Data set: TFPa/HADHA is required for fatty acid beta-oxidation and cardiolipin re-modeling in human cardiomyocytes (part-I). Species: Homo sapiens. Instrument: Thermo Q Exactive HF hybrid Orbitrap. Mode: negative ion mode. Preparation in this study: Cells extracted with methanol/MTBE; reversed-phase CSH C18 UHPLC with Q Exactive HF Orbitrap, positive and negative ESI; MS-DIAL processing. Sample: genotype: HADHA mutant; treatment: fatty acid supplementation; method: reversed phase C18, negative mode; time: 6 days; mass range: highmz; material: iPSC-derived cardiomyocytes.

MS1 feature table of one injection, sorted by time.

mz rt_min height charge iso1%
1917.363 4.74 2.7e4 - -
1516.060 4.74 2.6e4 - -
1880.864 4.74 2.6e4 1 66
1403.032 4.74 2.5e4 - -
1818.836 4.74 2.3e4 - -
1942.339 4.74 2.3e4 - -
1504.083 4.74 2.0e4 - -
1931.351 4.74 2.0e4 1 82
1851.885 4.74 2.0e4 2 122
1510.615 4.74 2.0e4 - -
1531.113 4.74 1.9e4 - -
1815.351 4.74 1.8e4 2 148
1486.619 4.74 1.7e4 2 249
1937.354 4.74 1.6e4 1 90
1569.164 4.74 1.6e4 - -
1554.104 4.74 4.5e4 1 85
1610.102 4.74 4.0e4 1 96
1543.146 4.74 3.7e4 - -
1892.365 4.74 3.1e4 - -
1500.109 4.74 2.5e4 2 129
1551.586 4.74 2.3e4 1 145
1525.621 4.74 1.9e4 2 272
1578.080 4.74 1.9e4 1 112
1890.880 4.74 1.7e4 2 141
1518.615 4.74 1.6e4 - -
1928.861 4.74 1.6e4 2 122
1563.598 4.74 2.0e4 1 88
1902.871 4.74 1.6e4 2 152
1587.112 4.74 4.0e4 1 111
1428.043 4.74 2.6e4 1 100
1511.109 4.74 2.4e4 1 99
1379.012 4.74 2.3e4 - -
1511.616 4.74 2.1e4 2 116
1966.335 4.74 1.8e4 - -
1392.010 4.74 1.7e4 1 81
1575.119 4.74 1.6e4 - -
1525.114 4.74 1.6e4 - -
1353.004 4.74 1.6e4 - -
1565.581 4.75 1.6e4 - -
1415.828 4.75 1.9e4 1 75
1648.072 4.75 3.8e4 - -
1666.117 4.75 3.3e4 1 111
1541.139 4.75 2.8e4 - -
1379.998 4.75 2.8e4 1 42
1474.047 4.75 1.9e4 - -
1967.348 4.75 1.6e4 - -
1599.115 4.75 1.5e4 - -
1496.092 4.76 9.8e4 1 86
1482.080 4.76 4.3e4 1 94
1598.135 4.76 2.5e4 1 76
1516.121 4.76 1.9e4 - -
1665.126 4.76 1.6e4 - -
1520.155 4.76 2.1e4 1 46
1262.809 4.76 3.2e4 - -
1745.068 4.76 3.1e4 1 104
1499.069 4.77 3.5e4 1 80
1723.096 4.77 9.2e4 1 111
1650.082 4.77 7.2e4 - -
1663.134 4.77 5.5e4 1 124
1747.079 4.77 3.8e4 1 79
1534.110 4.77 3.6e4 1 75
1487.031 4.77 1.7e4 1 86
1719.150 4.78 1.1e5 1 94
1675.098 4.78 9.8e4 1 90
1716.152 4.78 9.2e4 1 93
1536.034 4.78 9.0e4 1 97
1590.114 4.78 7.2e4 1 89
1880.118 4.78 5.1e4 1 112
1783.122 4.78 4.0e4 1 97
1614.076 4.78 3.8e4 1 64
1213.758 4.78 3.7e4 1 83
1659.088 4.78 3.7e4 1 70
1586.049 4.78 3.7e4 1 90
1770.102 4.78 3.3e4 1 85
1560.036 4.78 2.7e4 1 82
1605.122 4.78 2.6e4 - -
1227.773 4.78 2.5e4 - -
1683.115 4.78 2.2e4 1 115
1500.964 4.78 1.9e4 1 98
1680.069 4.78 1.9e4 - -
1341.802 4.78 1.9e4 1 80
1820.107 4.78 1.8e4 1 101
1580.120 4.78 1.7e4 - -
1740.061 4.78 1.7e4 - -
1629.100 4.78 1.6e4 1 62
1653.116 4.78 1.2e5 1 77
1687.100 4.78 9.0e4 - -
1824.134 4.78 5.2e4 1 111
1699.092 4.78 5.1e4 1 90
1774.122 4.78 3.4e4 1 98
1673.063 4.78 3.4e4 1 116
1405.027 4.78 3.3e4 1 89
1776.428 4.78 3.2e4 1 120
1875.107 4.78 3.1e4 - -
1576.065 4.78 2.5e4 1 78
1680.087 4.78 2.2e4 - -
1706.110 4.78 2.2e4 - -
1992.347 4.78 2.2e4 1 67
1775.760 4.78 2.2e4 - -
1745.159 4.78 2.1e4 1 87
1814.090 4.78 1.7e4 1 107
1775.842 4.79 3.2e4 - -
1866.107 4.79 1.6e4 1 104
1651.083 4.79 1.1e5 1 95
1769.098 4.79 3.3e4 - -
1876.106 4.79 1.8e4 - -
1991.336 4.79 1.6e4 - -
1658.065 4.79 3.4e4 - -
1874.103 4.79 2.7e4 - -
1777.515 4.79 2.2e4 1 73
1679.080 4.80 2.8e4 - -
1601.058 4.80 2.6e4 - -
1539.050 4.80 2.1e4 - -
1603.065 4.80 1.9e4 - -
1511.109 4.80 2.0e4 - -
1631.048 4.80 1.1e5 1 106
1635.081 4.80 1.1e5 1 100
1494.051 4.80 7.8e4 1 82
1534.038 4.80 4.7e4 1 90
1657.063 4.80 3.1e4 - -
1602.068 4.80 3.0e4 - -
1497.065 4.80 2.0e4 - -
1543.067 4.80 1.6e4 - -
1484.007 4.81 2.1e4 1 78
1695.143 4.81 1.2e5 1 92
1592.154 4.81 6.9e4 1 88
1442.000 4.81 5.8e4 1 83
1737.118 4.81 4.4e4 1 91
1834.132 4.81 2.1e4 1 59
1819.111 4.81 1.6e4 - -
1584.039 4.82 3.7e4 1 99
1548.080 4.82 5.6e4 - -
1425.081 4.82 2.5e4 1 93
1767.108 4.82 1.7e4 1 61
1640.109 4.83 6.1e4 1 91
1550.080 4.83 4.5e4 - -
1254.766 4.83 2.4e4 1 96
1227.749 4.83 2.3e4 - -
1394.986 4.83 1.6e4 - -
1600.097 4.84 6.5e4 - -
1531.145 4.84 3.9e4 1 132
1623.344 4.84 1.5e4 - -
1602.097 4.84 2.7e4 - -
1457.049 4.84 2.6e4 1 34
1477.026 4.84 2.1e4 - -
1627.140 4.84 8.0e4 - -
1981.898 4.84 6.7e4 2 207
1612.140 4.84 6.5e4 1 40
1549.083 4.84 5.6e4 - -
1468.017 4.84 3.6e4 1 97
1495.145 4.84 3.1e4 1 108
1919.384 4.84 2.6e4 - -
1543.151 4.84 2.5e4 - -
1633.162 4.84 2.4e4 - -
1228.753 4.84 2.4e4 - -
1621.882 4.84 2.0e4 2 103
1666.170 4.85 1.5e4 1 138
1945.390 4.85 6.4e4 - -
1591.624 4.85 1.8e4 1 66
1918.891 4.85 1.5e4 1 150
1970.397 4.86 8.8e4 1 66
1970.898 4.86 8.8e4 - -
1655.133 4.86 6.4e4 - -
1984.406 4.86 5.5e4 - -
1956.889 4.86 4.8e4 2 218
1994.906 4.86 1.5e4 2 297
1359.915 4.86 1.6e4 - -
1920.384 4.87 2.5e4 - -
1531.078 4.87 1.1e5 - -
1945.894 4.87 5.2e4 - -
1971.905 4.87 4.2e4 - -
1540.146 4.87 3.4e4 1 84
1588.091 4.87 2.6e4 - -
1451.095 4.87 1.6e4 - -
1536.038 4.87 1.6e4 1 128
1612.095 4.88 4.0e4 1 43
1716.142 4.88 3.7e4 1 96
1545.084 4.89 1.0e5 - -
1494.030 4.89 8.3e4 1 85
1728.135 4.89 4.0e4 1 78
1653.113 4.89 3.9e4 - -
1703.130 4.89 3.8e4 - -
1470.052 4.89 2.3e4 1 83
1420.051 4.89 1.9e4 - -
1420.997 4.89 1.8e4 1 116
1406.033 4.89 1.6e4 1 52
1446.078 4.89 1.2e5 1 101
1680.137 4.89 6.6e4 1 87
1525.103 4.89 6.3e4 1 51
1666.124 4.89 5.6e4 1 107
1592.088 4.89 4.7e4 1 80
1603.108 4.89 4.0e4 - -
1616.091 4.89 3.6e4 1 108
1590.087 4.89 2.5e4 - -
1754.151 4.89 2.2e4 1 77
1490.126 4.89 1.8e4 1 81
1511.109 4.89 1.8e4 1 58
1285.816 4.89 1.6e4 1 88
1587.118 4.89 6.1e4 - -
1679.124 4.89 3.6e4 - -
1742.154 4.89 2.6e4 1 90
1538.129 4.89 2.0e4 - -
1527.075 4.89 1.8e4 - -
1566.149 4.89 1.8e4 1 70
1972.407 4.90 3.4e4 1 48
1997.418 4.90 1.6e4 - -
1516.144 4.90 1.7e4 1 101
1707.159 4.91 6.5e4 1 64
1693.145 4.91 6.1e4 1 55
1984.914 4.91 3.7e4 1 57
1985.417 4.91 3.6e4 1 20
1908.387 4.91 2.3e4 - -
1552.103 4.91 6.6e4 - -
1946.901 4.91 6.2e4 - -
1946.396 4.91 5.4e4 1 103
1629.128 4.91 3.3e4 1 150
1432.045 4.91 2.5e4 1 46
1972.916 4.91 2.2e4 1 35
1642.125 4.92 8.8e4 1 92
1920.892 4.92 4.1e4 2 181
1583.174 4.92 1.9e4 - -
1656.142 4.93 1.2e5 1 89
1521.079 4.93 8.6e4 - -
1533.163 4.93 8.3e4 - -
1959.406 4.93 8.0e4 2 128
1553.096 4.93 4.1e4 - -
1895.882 4.93 3.0e4 2 195
1429.026 4.93 1.6e4 - -
1733.136 4.93 1.6e4 - -
1933.898 4.93 1.1e5 2 216
1947.904 4.93 4.6e4 1 58
1519.150 4.93 3.0e4 - -
1530.612 4.93 1.9e4 1 82
1575.384 4.93 1.9e4 - -
1573.895 4.93 1.6e4 2 137
1948.411 4.93 3.4e4 - -
1431.043 4.93 3.2e4 - -
1534.161 4.94 6.4e4 - -
1652.180 4.94 4.5e4 - -
1732.128 4.94 1.5e4 - -
1285.030 4.96 9.3e4 1 81
1256.781 4.96 5.1e4 1 27
1628.107 4.96 5.1e4 1 88
1399.939 4.96 4.7e4 2 147
1466.121 4.96 3.0e4 1 104
1778.719 4.96 1.9e4 2 251
1315.800 4.96 8.6e4 - -
1591.106 4.96 6.8e4 - -
1532.091 4.96 6.6e4 - -
1922.901 4.96 5.7e4 2 116
1362.935 4.96 3.7e4 - -
1248.801 4.96 2.1e4 - -
1614.113 4.96 1.7e4 - -
1299.777 4.97 5.1e4 1 82
1401.447 4.97 4.4e4 - -
1289.748 4.97 1.7e4 - -
1500.299 4.97 8.8e4 1 89
1478.025 4.97 8.0e4 1 95
1474.035 4.97 7.8e4 1 86
1499.848 4.97 7.7e4 - -
1450.024 4.97 4.8e4 1 96
1363.935 4.97 4.0e4 1 68
1316.803 4.97 2.9e4 - -
1398.003 4.97 2.9e4 1 79
1396.072 4.97 2.9e4 1 123
1273.875 4.97 2.0e4 1 48
1670.140 4.97 1.8e4 - -
1511.022 4.97 1.7e4 - -
1565.096 4.98 9.7e4 - -
1562.059 4.98 9.5e4 1 109
1603.151 4.98 8.2e4 - -
1640.125 4.98 5.4e4 1 104
1482.083 4.98 4.6e4 - -
1413.447 4.98 3.7e4 1 56
1247.799 4.98 3.7e4 - -
1936.403 4.98 3.6e4 - -
1682.153 4.98 3.4e4 1 79
1501.367 4.98 2.8e4 - -
1679.128 4.98 2.2e4 1 146
1671.095 4.98 2.0e4 - -
1320.888 4.98 1.9e4 1 83
1413.950 4.98 2.1e4 2 100
1949.418 4.99 3.6e4 - -
1616.116 5.00 5.7e4 - -
1948.913 5.00 3.6e4 1 52
1486.060 5.00 2.1e4 1 55
1520.087 5.00 9.5e4 - -
1566.103 5.00 9.4e4 1 49
1694.159 5.00 4.3e4 1 100
1673.159 5.00 2.8e4 1 79
1960.919 5.00 2.5e4 2 160
1677.195 5.00 2.0e4 - -
1559.121 5.01 8.3e4 - -
1617.101 5.01 5.6e4 - -
1708.175 5.01 4.4e4 1 104
1281.833 5.02 9.5e4 - -
1632.107 5.02 8.9e4 - -
1563.140 5.02 2.6e4 1 40
1467.050 5.02 1.5e4 - -
1486.083 5.02 2.3e4 - -
1284.046 5.03 7.5e4 1 86
1253.815 5.03 6.4e4 1 84
1439.013 5.03 4.0e4 1 95
1633.102 5.03 3.4e4 - -
1454.022 5.03 2.9e4 1 83
1297.041 5.03 1.6e4 1 94
1273.020 5.04 1.2e5 1 94
1582.099 5.04 1.1e5 1 38
1484.070 5.04 6.6e4 1 76
1655.116 5.04 4.7e4 - -
1592.107 5.04 4.5e4 1 79
1282.836 5.04 2.8e4 1 46
1446.053 5.04 1.7e4 1 81
1503.021 5.05 4.4e4 - -
1590.065 5.05 2.0e4 - -
1534.033 5.05 5.5e4 1 107
1602.068 5.05 4.8e4 - -
1654.107 5.05 2.1e4 - -
1629.102 5.05 1.8e4 - -
1559.074 5.06 3.9e4 - -
1502.014 5.06 4.4e4 - -
1560.044 5.06 2.0e4 1 63
1536.057 5.06 1.2e5 1 96
1462.026 5.06 1.1e5 1 94
1472.072 5.06 1.1e5 1 91
1494.027 5.06 5.2e4 1 103
1510.095 5.06 4.6e4 1 106
1613.098 5.06 4.2e4 - -
1656.133 5.06 3.8e4 - -
1607.111 5.06 3.6e4 - -
1430.024 5.06 3.0e4 1 98
1527.034 5.06 2.6e4 1 142
1614.072 5.06 2.4e4 1 89
1223.005 5.06 1.7e4 1 61
1640.099 5.07 1.5e4 - -
1255.009 5.07 2.4e4 1 102
1493.080 5.07 2.3e4 - -
1664.144 5.07 2.0e4 - -
1633.172 5.08 2.4e4 - -
1658.167 5.08 3.4e4 1 65
1668.143 5.08 3.2e4 1 80
1611.159 5.08 1.2e5 - -
1676.157 5.08 5.9e4 1 80
1657.142 5.08 3.8e4 - -
1690.170 5.08 3.8e4 1 100
1683.175 5.08 3.7e4 1 59
1644.115 5.08 3.0e4 - -
1521.041 5.08 2.5e4 - -
1943.416 5.08 2.5e4 1 80
1943.914 5.08 2.3e4 - -
1665.156 5.08 2.0e4 1 70
1939.410 5.09 1.9e4 1 82
1249.020 5.09 1.7e4 1 57
1939.912 5.09 1.8e4 1 89
1488.045 5.10 6.3e4 - -
1708.178 5.10 4.3e4 1 96
1639.117 5.10 2.9e4 - -
1305.803 5.10 2.0e4 1 69
1966.927 5.10 1.7e4 - -
1944.919 5.10 1.6e4 - -
1588.153 5.10 1.2e5 1 80
1670.112 5.10 1.9e4 1 74
1977.923 5.10 1.7e4 - -
1603.128 5.10 1.1e5 1 110
1694.158 5.10 6.2e4 1 94
1571.139 5.10 5.0e4 - -
1569.638 5.10 3.9e4 1 61
1560.630 5.10 3.5e4 2 195
1456.048 5.10 3.5e4 1 132
1645.124 5.10 3.2e4 - -
1618.157 5.10 2.4e4 - -
1551.627 5.10 1.9e4 1 63
1439.036 5.10 1.7e4 - -
1693.156 5.10 1.6e4 - -
1673.161 5.11 5.7e4 1 89
1573.639 5.11 2.6e4 1 73
1582.645 5.11 2.3e4 1 54
1703.162 5.11 2.2e4 - -
1978.931 5.11 1.6e4 - -
1486.087 5.11 8.3e4 - -
1518.089 5.11 6.7e4 - -
1528.121 5.11 5.1e4 - -
1894.292 5.12 2.3e4 1 94
1277.810 5.12 7.8e4 1 79
1487.093 5.12 7.4e4 - -
1562.078 5.12 6.5e4 1 97
1519.094 5.12 5.3e4 1 54
1504.034 5.12 5.2e4 1 91
1536.116 5.12 3.9e4 - -
1702.169 5.12 3.7e4 - -
1322.061 5.12 3.7e4 1 87
1458.079 5.12 3.5e4 1 66
1387.062 5.12 3.5e4 1 74
1296.045 5.12 3.4e4 1 81
1681.151 5.12 3.0e4 - -
1536.035 5.12 2.5e4 - -
1353.927 5.12 2.5e4 1 86
1545.117 5.12 2.2e4 - -
1415.011 5.12 1.9e4 1 72
1354.066 5.12 1.8e4 - -
